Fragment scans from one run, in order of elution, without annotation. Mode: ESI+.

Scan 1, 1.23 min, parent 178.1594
strong (>30%): 119.0493 172.9528 178.1593
medium (5-30%): 88.0216 91.0543

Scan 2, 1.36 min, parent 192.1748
strong (>30%): 192.1748
medium (5-30%): 128.0192 133.0650
weak (<5%): 76.9395 105.0704 184.9805 185.0749

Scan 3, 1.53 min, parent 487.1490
strong (>30%): 441.1432
medium (5-30%): 219.0183 237.0280 261.0804 279.0899 297.1011 321.1016
weak (<5%): 98.9752 132.1251 201.0082 211.8280 267.0915 267.7198 286.7198 303.0901 307.8235 487.1467

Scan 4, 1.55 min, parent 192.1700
strong (>30%): 128.0191 133.0646
medium (5-30%): 105.0700 164.0001

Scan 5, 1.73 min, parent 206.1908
strong (>30%): 206.1904
medium (5-30%): 116.0531 178.0501
weak (<5%): 98.9606 145.0232

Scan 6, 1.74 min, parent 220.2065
strong (>30%): 220.2061
medium (5-30%): 159.8284
weak (<5%): 83.8833

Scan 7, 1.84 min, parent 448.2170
strong (>30%): 163.0392 301.1757
medium (5-30%): 256.1542 343.1865
weak (<5%): 177.0549 205.1230 249.7458

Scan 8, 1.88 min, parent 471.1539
strong (>30%): 425.1484
medium (5-30%): 197.0487 215.0590 219.0176 223.0640 237.0279 263.0953 281.1060 305.1052
weak (<5%): 149.0968 179.0379 341.0937 471.1583

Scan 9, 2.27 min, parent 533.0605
strong (>30%): 385.0236 403.0339
medium (5-30%): 367.0128 397.0251 415.0339 421.0439 427.0346 433.0464 445.0443 505.0655
weak (<5%): 361.0249 371.0446 375.0395 451.0340 487.0553

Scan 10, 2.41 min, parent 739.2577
strong (>30%): 325.1049
medium (5-30%): 294.0858 437.1414 583.3412 739.2579
weak (<5%): 108.9948 110.9749

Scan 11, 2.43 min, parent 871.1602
strong (>30%): 385.0240 403.0341
medium (5-30%): 125.9660 328.1786 358.8340 409.0229 415.0361 427.0338 659.4599 705.1166 825.1501

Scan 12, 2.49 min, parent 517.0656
strong (>30%): 369.0285 387.0388
medium (5-30%): 175.0390 207.0655 351.0164 355.0471 381.0271 399.0395 405.0499 411.0393 417.0495 429.0500 471.0600 489.0711
weak (<5%): 345.0271 359.0445 368.9825 453.0469

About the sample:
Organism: Cucumis melo (melon)
Mass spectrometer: Q Exactive
Material: leaves
Time: 5 days
Treatment: Bacillus subtilis 3610 alone
Title: bacterized leaves
